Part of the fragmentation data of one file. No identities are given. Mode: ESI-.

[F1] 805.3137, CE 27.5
59.0125, 26.8; 71.0126, 31.3; 89.0232, 29.6; 99.0076, 44.6; 113.0234, 25.5; 119.0492, 48.7; 121.0285, 100.0; 165.0186, 15.8;
477.1978, 44.3; 805.3133, 56.7

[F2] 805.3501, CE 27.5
59.0125, 42.3; 71.0125, 35.9; 73.0282, 22.9; 85.0282, 16.7; 89.0232, 33.3; 99.0076, 75.7; 101.0233, 18.8; 113.0233, 30.9;
345.1552, 18.1; 805.3515, 100.0

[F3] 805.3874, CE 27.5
59.0126, 18.1; 71.0126, 16.5; 89.0232, 12.9; 96.9590, 6.9; 101.0233, 11.7; 197.1178, 72.2; 209.1179, 100.0; 227.1287, 15.0;
397.1354, 33.0; 415.1463, 8.5

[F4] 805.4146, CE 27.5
61.9870, 44.2; 223.1334, 94.6; 235.0815, 31.7; 253.0926, 31.3; 327.2179, 100.0; 459.2236, 39.2; 545.2963, 18.7; 563.3055, 16.3;
769.4390, 38.9; 805.4161, 47.0

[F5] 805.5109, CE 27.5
195.1383, 11.3; 223.1336, 5.5; 253.0925, 13.6; 275.2013, 9.6; 293.2121, 100.0; 294.2154, 9.3

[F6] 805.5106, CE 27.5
195.1384, 7.9; 223.1333, 6.0; 253.0925, 16.2; 275.2012, 5.3; 293.2120, 100.0; 294.2156, 9.2

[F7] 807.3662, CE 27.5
59.0125, 35.3; 71.0126, 36.7; 72.9918, 10.3; 73.0282, 12.9; 85.0283, 18.4; 89.0232, 19.3; 101.0232, 29.1; 113.0234, 16.9;
345.1557, 14.6; 807.3657, 100.0

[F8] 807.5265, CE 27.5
59.0125, 7.7; 171.1018, 25.3; 195.1383, 19.0; 253.0926, 23.9; 255.2324, 17.0; 277.2171, 11.1; 293.2123, 64.6; 295.2277, 100.0;
296.2311, 8.1; 397.1350, 8.2

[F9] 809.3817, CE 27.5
59.0125, 19.7; 71.0125, 21.7; 73.0282, 4.7; 85.0282, 9.1; 89.0232, 9.5; 101.0232, 14.1; 113.0233, 8.1; 345.1553, 100.0;
346.1583, 7.9

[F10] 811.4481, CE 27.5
75.0075, 100.0

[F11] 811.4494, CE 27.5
59.0126, 10.1; 61.9870, 38.8; 195.1385, 10.5; 205.1229, 9.6; 211.1336, 41.1; 223.1337, 100.0; 224.1369, 7.8; 253.0936, 11.1;
291.1968, 39.5; 459.2243, 20.4

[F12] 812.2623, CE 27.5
61.9870, 30.2; 113.0233, 7.4; 133.0286, 16.1; 134.0366, 5.6; 135.0442, 56.3; 161.0235, 44.2; 179.0342, 100.0; 487.1453, 16.8;
652.2007, 33.6; 653.2044, 6.1

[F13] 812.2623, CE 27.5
61.9870, 30.2; 113.0233, 7.4; 133.0286, 16.1; 134.0366, 5.6; 135.0442, 56.3; 161.0235, 44.2; 179.0342, 100.0; 487.1453, 16.8;
652.2007, 33.6; 653.2044, 6.1

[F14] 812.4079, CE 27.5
61.9870, 100.0

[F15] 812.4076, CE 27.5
61.9870, 100.0

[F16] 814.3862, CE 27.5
61.9870, 100.0

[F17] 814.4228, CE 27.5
61.9870, 100.0

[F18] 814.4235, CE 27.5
61.9870, 100.0

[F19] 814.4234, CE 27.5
61.9870, 100.0

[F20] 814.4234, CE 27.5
61.9870, 100.0

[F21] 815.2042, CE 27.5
108.0206, 44.4; 133.0285, 36.2; 135.0442, 27.4; 152.0106, 62.5; 153.0185, 21.1; 161.0236, 100.0; 179.0342, 20.4; 315.0732, 42.4;
477.1035, 53.1; 815.2021, 53.8

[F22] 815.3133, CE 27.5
113.0234, 7.1; 133.0285, 31.7; 135.0441, 60.1; 161.0235, 66.5; 178.0262, 5.9; 179.0342, 100.0; 201.0549, 5.9; 487.1454, 17.8;
718.2466, 12.8; 815.3124, 6.7

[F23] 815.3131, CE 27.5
113.0233, 8.1; 133.0285, 32.1; 135.0441, 61.2; 161.0235, 69.1; 179.0341, 100.0; 187.0757, 6.6; 215.0706, 10.0; 487.1457, 20.7;
718.2480, 13.2; 815.3114, 9.3

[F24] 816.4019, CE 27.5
61.9870, 100.0

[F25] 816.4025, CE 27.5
61.9870, 100.0

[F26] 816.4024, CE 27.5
61.9870, 100.0

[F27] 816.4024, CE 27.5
61.9870, 100.0

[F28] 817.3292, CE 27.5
59.0125, 24.1; 61.9870, 57.6; 71.0125, 26.0; 96.9588, 40.5; 134.0601, 38.3; 161.0236, 17.1; 753.2771, 100.0; 754.2761, 18.8;
785.3037, 85.5; 786.3055, 23.2

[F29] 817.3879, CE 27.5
59.0125, 13.6; 61.9870, 15.4; 71.0125, 12.1; 89.0232, 9.1; 135.0442, 12.6; 161.0236, 15.8; 179.0341, 16.0; 209.1178, 100.0;
227.1284, 10.3; 397.1352, 23.0

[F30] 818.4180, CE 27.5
61.9870, 100.0

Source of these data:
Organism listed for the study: Catalpa ovata
MS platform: Q Exactive
Dataset: Reference metabolome of Catalpa ovata, several tissues, redundant spectra removed
